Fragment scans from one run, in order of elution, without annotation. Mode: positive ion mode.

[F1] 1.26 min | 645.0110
287.9511 40
381.0413 46
388.0719 63
395.0327 59
420.0422 40
421.1536 43
435.9878 41
593.1961 43
641.5118 92
645.0102 100

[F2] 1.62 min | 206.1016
118.0678 19
124.0154 7
132.0816 9
143.0738 14
144.0816 24
146.0606 36
159.0904 8
161.0772 6
188.0695 100
189.0720 12

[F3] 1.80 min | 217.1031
84.9593 15
170.1096 6
183.0246 13
189.0454 6
192.1389 10
198.0114 12
207.1266 11
217.1044 100

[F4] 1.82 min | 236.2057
86.9490 70
95.0854 66
98.0747 72
116.9846 74
119.0857 79
121.0669 72
124.0814 77
203.9331 70
206.9598 68
218.1877 100

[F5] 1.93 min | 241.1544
89.0595 100
90.0628 42
91.0642 32
133.0867 74
134.0877 45
135.0888 12
177.1160 14
178.1147 44
196.1237 15
241.1576 31

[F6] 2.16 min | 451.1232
169.0781 8
179.1086 9
209.0702 9
246.0974 12
308.9215 8
317.0412 14
321.6976 8
411.1121 9
431.6715 11
451.1200 100

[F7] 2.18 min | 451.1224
122.8857 3
141.0498 3
142.9399 7
207.0571 3
231.1053 3
331.1814 11
371.1648 4
448.2298 3
449.1632 4
451.1216 100

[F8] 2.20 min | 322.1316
181.0403 5
207.0633 5
241.7411 5
262.1312 8
265.2515 5
277.0894 6
310.0801 6
320.0778 5
320.1391 100
322.1361 12

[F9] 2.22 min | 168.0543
116.9641 5
133.0142 4
135.0468 12
139.0544 21
146.0478 6
147.0370 7
148.0584 10
155.0430 11
166.0381 4
168.0551 100

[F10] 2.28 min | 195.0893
89.0573 5
124.9169 8
136.0496 8
137.0316 5
138.0656 24
142.9785 6
162.0774 4
177.1141 8
195.0879 100

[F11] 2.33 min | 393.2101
160.0740 8
192.0673 7
228.2095 7
243.9295 9
254.0425 8
261.1305 7
312.1374 10
328.1520 9
369.1595 9
393.2064 100

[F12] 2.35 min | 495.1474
97.0626 4
183.0791 4
247.0851 4
335.0764 4
375.1989 10
395.2274 4
415.1996 6
449.1707 5
483.7027 4
495.1478 100

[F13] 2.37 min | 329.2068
89.0595 100
90.0630 7
133.0858 94
134.0898 10
177.1123 36
178.1143 6
221.1362 8
239.1469 7
283.1760 10
327.2011 94

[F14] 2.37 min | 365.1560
138.0585 3
167.0685 3
183.0781 2
192.0792 3
207.0516 3
263.1165 2
319.3493 2
341.9559 3
363.1642 11
365.1586 100

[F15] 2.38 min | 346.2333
89.0596 30
133.0859 35
177.1123 15
221.1386 5
239.1492 3
283.1749 3
327.2015 100
328.2049 25
329.2074 4
344.2284 6

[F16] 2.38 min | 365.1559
305.1579 18
363.1635 100
365.1566 61

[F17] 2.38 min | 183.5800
100.9897 7
126.0446 24
139.0516 37
140.0499 5
145.0166 12
148.0567 16
161.0656 100
163.0286 34
169.9951 6
171.0361 4

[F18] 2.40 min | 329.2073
89.0597 100
107.0709 4
133.0857 93
134.0897 11
177.1121 36
178.1160 4
221.1384 8
239.1490 9
283.1747 8
327.2018 98

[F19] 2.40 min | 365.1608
305.1569 13
306.1601 3
363.1625 100
365.1616 9

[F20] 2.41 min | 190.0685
126.0455 16
139.0522 16
155.8345 5
159.0556 5
160.0459 5
161.0644 56
163.0311 6
167.9768 12
171.1211 5
190.0688 100

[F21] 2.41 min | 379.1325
207.0526 5
233.0676 2
251.0753 5
277.0948 5
319.1373 26
320.1436 5
321.1214 4
325.0765 2
377.1401 100
379.1316 50

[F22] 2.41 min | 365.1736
305.1576 12
306.1634 3
363.1624 100

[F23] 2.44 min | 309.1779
87.0543 5
147.0903 5
167.1526 5
209.1290 45
262.1093 6
280.0230 5
302.2116 5
307.1202 6
307.1688 8
309.1806 100

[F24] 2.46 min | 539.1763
173.0450 3
182.0746 3
235.1414 3
337.0485 5
419.2234 18
437.2301 5
439.2452 8
459.0473 3
459.2139 3
539.1760 100

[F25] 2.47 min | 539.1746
221.1479 5
247.0688 3
301.0393 3
320.1104 3
419.2293 12
437.2352 8
438.2370 5
524.2653 4
537.2880 3
539.1771 100

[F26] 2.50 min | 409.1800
147.0142 4
162.0070 4
209.0749 4
218.9423 4
231.1012 4
304.0909 4
361.1183 5
391.1747 5
407.1861 27
409.1801 100

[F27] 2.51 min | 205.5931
126.0441 18
137.0125 8
145.0166 33
148.0579 25
161.0652 97
163.0284 31
181.0385 19
183.0792 100
187.0289 10
189.0434 18

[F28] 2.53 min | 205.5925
126.0443 14
139.0543 16
143.0034 9
145.0182 18
161.0648 76
163.0277 29
174.0744 8
181.0437 8
183.0780 100
189.0438 19

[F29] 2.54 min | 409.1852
349.1837 10
407.1886 100
409.1861 9

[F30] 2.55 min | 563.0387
199.9584 4
223.0752 3
293.0134 100
294.0146 14
295.0059 11
340.1450 4
448.0945 3
481.1779 3
481.2616 77
482.2627 16

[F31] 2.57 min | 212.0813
139.0536 21
148.0613 13
161.0659 21
174.0714 13
182.9185 13
183.0782 23
191.9982 13
193.1412 14
195.1185 15
212.0834 100

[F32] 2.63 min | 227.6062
145.0185 11
148.0564 8
161.0650 49
163.0287 27
181.0386 11
183.0787 49
189.0444 12
196.0855 8
205.0912 100
207.0535 29

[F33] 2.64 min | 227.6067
145.0164 14
148.0595 7
161.0652 33
163.0296 21
174.0728 9
181.0401 16
183.0795 40
189.0424 10
205.0921 100
207.0529 25

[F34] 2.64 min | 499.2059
207.0560 14
233.0722 14
251.0829 14
277.0935 8
321.1238 6
409.1705 6
453.2006 100
454.2053 14
480.1806 4
497.2606 7

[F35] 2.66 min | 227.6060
139.0518 19
145.0162 17
161.0667 47
163.0269 49
177.0445 10
181.0381 24
183.0776 59
205.0918 100
207.0557 43
219.0853 11

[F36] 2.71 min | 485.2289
180.1023 7
295.1588 6
298.1469 4
423.2297 30
424.2303 6
467.2189 10
468.2223 4
482.2651 100
483.2678 40
485.2252 13

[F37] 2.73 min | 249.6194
139.0534 9
145.0178 14
161.0654 34
163.0271 27
183.0795 20
189.0437 12
205.0910 39
207.0537 29
227.1044 100
233.0695 26

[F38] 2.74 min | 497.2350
133.0919 2
227.1136 2
437.2336 4
494.2468 2
495.1959 5
495.2416 55
497.2364 100

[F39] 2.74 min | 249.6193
145.0184 20
161.0653 37
163.0267 22
183.0796 65
189.0430 27
196.0852 17
205.0920 32
207.0543 48
227.1057 100
233.0686 45

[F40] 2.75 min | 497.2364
437.2362 15
495.2407 100
497.2363 18

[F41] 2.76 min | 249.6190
145.0161 22
161.0647 20
163.0279 30
183.0800 49
196.0864 30
205.0891 42
207.0546 19
227.1040 100
228.1089 31
233.0690 33

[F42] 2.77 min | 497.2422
437.2363 11
495.2421 100
497.2395 6

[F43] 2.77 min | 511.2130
207.0556 3
241.1307 3
266.1173 4
360.2085 3
393.2178 9
451.0425 3
451.2093 13
452.2165 7
509.2176 100
511.2105 43

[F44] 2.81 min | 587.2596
163.0287 7
189.0458 7
207.0535 10
251.0796 16
277.0966 6
321.1294 8
541.2513 100
542.2537 14
543.2466 11
585.3116 6

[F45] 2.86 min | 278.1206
146.0395 27
168.0550 23
177.0502 25
181.0585 20
182.0588 19
183.0766 37
203.0805 28
207.0553 31
251.0830 28
278.1191 100

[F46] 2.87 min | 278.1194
132.0281 34
133.0339 24
146.0142 27
147.0423 46
161.0660 35
174.0715 53
233.0786 29
247.1003 27
249.1174 27
251.0848 100

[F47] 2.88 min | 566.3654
87.0438 3
89.0596 27
133.0858 31
177.1122 14
221.1378 3
547.3326 62
548.3361 17
549.3376 3
564.3587 100
566.3655 6

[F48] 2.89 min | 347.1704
119.0842 3
151.0891 4
170.0742 3
218.9726 3
249.1604 5
269.2545 3
319.1437 5
331.1316 6
345.1654 5
347.1685 100

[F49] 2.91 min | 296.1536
129.0503 18
161.0640 11
164.0769 11
177.0845 10
205.0970 12
219.0790 11
265.1286 12
277.0807 11
294.1475 100
296.1540 73

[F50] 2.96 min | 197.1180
93.0712 6
107.0887 5
135.1173 14
146.0782 6
151.1101 12
161.0978 5
164.0381 7
179.1089 37
180.1113 9
197.1185 100

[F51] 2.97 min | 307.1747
89.0592 100
90.0611 19
133.0869 55
144.0766 37
166.0900 59
177.1122 11
186.8116 7
188.1006 15
204.9933 8
210.1153 15

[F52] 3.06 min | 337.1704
89.0598 32
133.0868 19
144.0779 9
166.0890 16
177.1135 13
188.1045 8
315.1578 6
318.1961 6
329.1887 10
337.1708 100

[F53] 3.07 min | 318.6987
80.0548 22
89.0598 100
102.0665 9
111.0747 6
124.0792 16
133.0858 84
146.0945 8
155.0989 14
177.1114 40
221.1394 10

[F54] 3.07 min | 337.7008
89.0601 100
133.0856 88
144.0784 52
166.0899 63
177.1136 33
188.1037 72
210.1184 62
218.0981 27
251.0797 32
315.1557 30

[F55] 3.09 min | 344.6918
103.0367 77
131.0755 85
133.0877 85
146.0063 50
147.1143 54
168.0545 100
195.0558 54
247.0808 77
316.1572 49
327.1991 66

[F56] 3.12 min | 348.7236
89.0597 100
102.0677 11
124.0810 11
133.0855 93
155.0998 34
177.1131 60
199.1263 27
221.1394 26
243.1524 11
340.2111 24

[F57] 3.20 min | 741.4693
87.0414 7
89.0600 72
133.0856 92
134.0865 7
175.0941 5
177.1125 44
219.1225 8
723.4379 61
724.4462 19
741.4703 100

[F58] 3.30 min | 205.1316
84.9598 6
141.0801 8
143.0824 6
156.1367 6
174.0661 7
178.1170 21
180.9811 8
181.9969 6
187.0972 5
205.1336 100

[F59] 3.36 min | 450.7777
80.0529 10
89.0591 82
102.0677 10
124.0814 26
133.0854 100
155.1004 21
175.0943 8
177.1122 64
199.1252 23
221.1391 17

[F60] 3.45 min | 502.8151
87.0450 13
89.0593 100
133.0856 81
155.1012 26
175.0983 16
177.1125 49
199.1250 18
221.1377 41
243.1549 18
265.1632 18

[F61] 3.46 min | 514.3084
89.0592 92
133.0850 100
177.1130 54
188.1040 42
221.1415 30
232.1313 30
494.2890 51
502.8169 35
505.2943 59
505.7911 35

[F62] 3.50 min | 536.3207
89.0606 100
133.0869 79
155.1004 21
166.0908 24
177.1116 70
199.1271 25
221.1390 26
524.8344 29
527.3094 22
527.8063 25

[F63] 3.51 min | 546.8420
80.0527 15
89.0595 86
133.0857 100
177.1118 65
188.1010 18
199.1282 24
221.1405 40
243.1539 15
538.3230 15
545.2883 26

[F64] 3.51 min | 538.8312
80.0545 17
89.0595 84
102.0663 12
133.0857 100
155.1022 18
175.0972 13
177.1134 45
199.1277 11
221.1411 34
531.8123 14

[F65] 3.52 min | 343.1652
101.9529 11
137.0260 12
139.0036 8
222.1587 9
269.0717 9
293.0674 12
300.9733 9
310.0905 9
341.1617 10
343.1682 100

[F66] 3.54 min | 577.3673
89.0595 100
133.0855 54
177.1132 39
221.1409 18
254.1424 14
560.3447 14
568.8527 66
569.3578 48
571.3295 34
577.3655 26

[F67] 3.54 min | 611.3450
285.1612 16
301.1581 13
344.1738 52
468.2512 100
469.2552 38
579.3123 16
579.8189 14
593.3399 43
594.3387 16
611.3475 83

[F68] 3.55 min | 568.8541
89.0596 92
133.0857 100
166.0938 18
177.1137 71
188.1052 19
199.1277 18
221.1382 50
243.1505 17
397.2423 18
567.2908 24

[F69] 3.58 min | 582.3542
80.0552 17
89.0595 82
133.0851 100
155.0969 18
177.1127 46
199.1273 28
221.1360 23
265.1656 29
571.3290 17
579.8483 16

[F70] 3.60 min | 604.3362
89.0599 52
124.0801 19
133.0867 89
144.0751 18
177.1131 50
593.3435 28
593.8429 26
601.8631 49
602.3633 48
604.3386 100

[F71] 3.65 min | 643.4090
89.0601 93
102.0677 17
133.0870 54
177.1133 30
221.1393 18
634.8991 57
635.3989 24
637.3670 30
637.8776 15
643.4048 100

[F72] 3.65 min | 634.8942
89.0624 30
133.0881 100
176.1051 15
177.1152 47
221.1433 30
309.1829 16
415.2494 15
626.3803 25
631.3564 17
633.1854 14

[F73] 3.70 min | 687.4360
89.0606 35
102.0663 12
133.0859 72
177.1115 14
346.1574 15
678.9288 29
679.3126 12
679.4227 46
681.8992 16
687.4396 100

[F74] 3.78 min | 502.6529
133.0862 100
146.0983 13
155.1041 18
163.1354 15
173.0853 14
177.1160 67
221.1346 18
243.1443 15
300.1580 13
401.2154 14

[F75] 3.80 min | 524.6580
89.0594 100
133.0874 59
144.0796 31
146.0934 23
177.1121 46
215.1318 16
243.1583 21
300.1999 17
464.2160 15
519.0906 15

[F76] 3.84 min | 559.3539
125.0955 12
177.1148 10
197.1198 15
215.0893 7
215.1292 100
259.1512 11
523.3176 14
541.3154 23
542.3275 8
559.3505 14

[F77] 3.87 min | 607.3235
89.0617 9
175.1016 7
177.1105 16
232.1308 7
301.1566 17
317.1501 14
393.2387 7
415.2528 10
524.8569 7
607.3284 100

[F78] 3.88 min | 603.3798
125.0962 10
133.0853 12
215.1277 100
216.1326 7
259.1559 18
303.1819 12
391.2330 9
567.3306 11
567.3522 12
603.3807 22

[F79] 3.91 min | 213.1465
84.9631 11
95.0856 4
107.0873 9
123.1151 9
161.0986 5
161.1292 7
172.1634 5
195.1245 12
195.1734 7
213.1479 100

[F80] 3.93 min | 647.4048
89.0585 12
133.0847 10
197.1197 9
215.1283 100
259.1522 12
303.1768 13
347.2018 10
611.3568 16
630.3912 10
647.4023 41

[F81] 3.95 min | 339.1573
133.0614 7
195.1590 8
206.8324 8
215.0773 8
266.1296 8
275.8817 11
310.0313 7
322.1058 11
336.6955 8
339.1592 100

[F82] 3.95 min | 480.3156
133.0841 9
177.1115 12
181.1288 9
382.3457 100
383.3506 35
400.3591 37
401.3629 22
478.3251 8
478.7477 8
480.3170 97

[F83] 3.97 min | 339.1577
150.0753 8
151.1215 11
163.1153 7
172.0551 6
183.0946 6
209.0217 7
257.1002 8
337.1102 6
337.1946 7
339.1562 100

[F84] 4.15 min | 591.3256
199.1299 16
237.1653 11
266.1700 10
298.7130 11
299.1393 47
300.1412 30
466.2332 93
467.2355 22
589.3038 20
591.3228 100

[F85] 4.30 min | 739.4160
116.0760 8
179.1398 7
276.1636 7
342.2048 9
360.2306 12
379.1787 7
381.2018 100
382.2050 25
622.9865 7
653.2159 8

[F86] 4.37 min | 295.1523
79.0517 6
97.0664 6
120.0517 6
150.9964 6
153.1300 6
162.1807 6
171.1383 6
175.1088 6
237.1083 6
295.1506 100

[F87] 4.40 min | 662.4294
89.0632 9
117.0673 8
143.1061 100
148.0783 9
189.0092 9
311.3842 9
530.1383 9
645.4288 16
656.4014 11
662.4377 95

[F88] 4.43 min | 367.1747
121.1016 13
155.0031 11
167.1412 9
185.0476 9
189.1576 9
260.0864 10
307.1456 18
351.2472 10
365.1837 16
367.1761 100

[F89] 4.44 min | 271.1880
116.9907 8
123.1186 12
147.0431 10
159.0073 5
211.0410 7
231.0716 6
235.1709 11
243.0686 7
248.8510 9
271.1858 100

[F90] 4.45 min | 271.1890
151.1473 3
161.0551 5
167.1021 4
213.1039 4
217.0529 3
243.0025 4
250.0172 4
255.1637 7
269.1914 3
271.1896 100

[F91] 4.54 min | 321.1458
105.0735 9
116.0647 9
119.0932 11
194.1054 9
232.1028 8
238.8760 8
260.0790 9
261.0663 8
319.1884 10
321.1482 100

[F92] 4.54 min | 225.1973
96.0438 10
97.9890 17
121.0993 8
143.1186 8
163.1098 9
172.0871 6
183.0210 10
183.0715 9
197.0404 8
225.1991 100

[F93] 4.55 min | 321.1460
128.0623 13
136.0840 9
145.1023 7
182.1557 8
241.1762 7
251.0782 6
268.0375 12
279.2385 6
298.1582 7
321.1440 100

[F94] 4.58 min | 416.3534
119.0792 57
126.1322 66
163.0679 57
202.8932 64
239.8412 54
255.2113 66
273.2302 67
274.2267 61
326.9064 54
398.3460 100

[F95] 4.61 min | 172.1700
149.9395 13
150.0049 4
167.9499 11
172.1710 100

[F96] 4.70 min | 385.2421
131.0866 61
145.0979 58
161.0957 94
181.1226 48
213.1248 100
232.1406 59
323.1403 54
339.2261 51
383.1646 67
383.1967 62

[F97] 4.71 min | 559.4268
117.0891 100
175.1319 57
233.1760 43
234.1815 11
291.2195 11
367.2585 9
522.6505 10
541.4015 74
542.4042 40
559.4259 22

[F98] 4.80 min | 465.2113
121.0996 11
147.1182 13
187.1437 10
203.1439 8
225.1213 8
291.1440 11
345.1658 7
405.1935 10
445.2564 7
465.2070 100

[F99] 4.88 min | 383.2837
171.1384 100
172.1414 12
365.2536 13
366.2570 3

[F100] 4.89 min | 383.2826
171.1382 100
172.1411 12
365.2528 11
366.2526 2

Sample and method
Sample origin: Homo sapiens
Acquired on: maXis
Study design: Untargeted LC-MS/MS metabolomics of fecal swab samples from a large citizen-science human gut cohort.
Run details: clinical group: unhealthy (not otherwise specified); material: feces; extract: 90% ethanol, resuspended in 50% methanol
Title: AmericanGut3K dataset
